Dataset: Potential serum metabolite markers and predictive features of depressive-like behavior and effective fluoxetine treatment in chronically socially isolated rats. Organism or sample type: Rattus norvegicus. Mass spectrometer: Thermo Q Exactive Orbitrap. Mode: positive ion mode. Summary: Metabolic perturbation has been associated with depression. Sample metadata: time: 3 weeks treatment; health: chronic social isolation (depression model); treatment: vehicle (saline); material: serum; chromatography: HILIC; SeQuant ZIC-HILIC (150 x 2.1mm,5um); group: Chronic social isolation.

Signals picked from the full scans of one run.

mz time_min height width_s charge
135.0027 13.52 1.2e5 60 -
80.9479 13.52 3.8e4 47 -
290.0862 13.52 3.3e4 13 -
632.8161 13.57 1.3e6 17 2
74.0600 13.57 4.8e5 33 -
141.1133 13.57 4.4e5 63 -
245.1604 13.57 6.4e4 23 -
250.1772 13.57 4.8e4 63 -
150.0549 13.57 4.3e4 33 -
270.9772 13.57 4.2e4 47 -
219.0972 13.57 3.6e4 30 -
170.1286 13.57 2.5e4 86 -
413.2653 13.57 2.0e4 40 -
216.1226 13.57 2.0e4 60 -
144.9820 13.63 9.5e5 63 -
124.0887 13.63 1.3e5 40 -
309.1287 13.63 9.9e4 13 -
158.9639 13.63 9.6e4 70 -
226.9511 13.63 9.3e4 77 -
474.2549 13.63 9.1e4 13 2
238.0891 13.63 5.8e4 37 -
246.1079 13.63 4.5e4 13 -
274.1755 13.63 3.6e4 17 -
183.0097 13.63 3.5e4 80 -
189.0731 13.63 3.3e4 90 -
139.0501 13.63 2.8e4 90 -
112.0392 13.63 2.5e4 17 -
181.0081 13.63 2.1e4 50 -
809.5855 13.63 2.1e4 13 -
242.9249 13.63 2.1e4 17 -
777.3742 13.68 4.8e5 13 2
81.0475 13.68 4.5e4 30 -
260.0525 13.74 1.9e5 13 -
182.0922 13.79 1.8e5 13 -
163.0712 13.79 1.2e5 10 -
305.1240 13.79 3.7e4 13 -
72.0808 13.85 5.1e5 70 -
83.0530 13.85 9.7e4 20 -
227.1749 13.85 6.3e4 27 -
223.1060 13.85 4.9e4 23 -
130.0610 13.85 3.4e4 87 -
416.0659 13.85 3.3e4 23 -
520.5074 13.85 3.0e4 96 -
84.0806 13.91 8.3e5 70 -
84.0573 13.91 7.6e5 76 -
130.1589 13.91 5.1e5 80 -
348.0787 13.91 3.1e5 23 1
82.0480 13.91 3.1e5 347 -
60.0446 13.91 2.9e5 30 -
317.1579 13.91 1.4e5 23 -
258.0714 13.91 1.2e5 17 -
98.9831 13.91 1.1e5 20 -
144.0653 13.91 9.8e4 162 -
239.1485 13.91 6.6e4 37 -
708.2323 13.91 5.9e4 13 -
226.0119 13.91 4.8e4 110 -
174.1122 13.91 4.6e4 23 -
77.0911 13.91 3.5e4 142 -
122.0599 13.91 2.4e4 113 -
162.0581 13.91 2.3e4 136 -
296.0651 13.96 1.8e6 20 1
124.9994 13.96 1.1e6 13 -
259.1070 13.96 9.0e5 13 -
221.0181 13.96 8.9e5 20 1
64.5263 13.96 7.8e5 13 -
665.7446 13.96 7.2e5 13 2
553.1675 13.96 5.6e5 13 -
537.6955 13.96 4.6e5 13 -
605.1811 13.96 4.5e5 17 1
166.0260 13.96 4.4e5 13 -
408.6429 13.96 3.4e5 13 2
140.0105 13.96 3.3e5 13 -
98.9842 13.96 2.8e5 13 -
70.0651 13.96 2.8e5 23 1
150.0581 13.96 2.7e5 37 -
542.1714 13.96 1.7e5 13 -
358.0341 13.96 1.7e5 13 -
358.1122 13.96 1.6e5 13 -
284.1059 13.96 1.5e5 13 -
571.1869 13.96 1.4e5 13 -
442.6360 13.96 1.3e5 20 -
131.0813 13.96 1.3e5 20 -
443.5873 13.96 1.3e5 17 -
60.0810 13.96 1.1e5 30 -
64.7771 13.96 9.7e4 13 -
166.0613 13.96 7.9e4 13 -
810.5980 13.96 7.8e4 73 -
238.0864 13.96 7.4e4 152 -
70.0216 13.96 7.2e4 17 -
281.0876 13.96 6.5e4 17 -
786.5987 13.96 6.4e4 212 -
141.1020 13.96 6.0e4 20 -
92.1101 13.96 6.0e4 99 -
443.6044 13.96 5.7e4 17 -
159.1125 13.96 5.3e4 23 -
99.0551 13.96 5.0e4 238 -
106.0524 13.96 4.3e4 278 -
243.0782 13.96 4.2e4 40 -
172.1522 13.96 4.0e4 192 -
210.1119 13.96 4.0e4 23 -
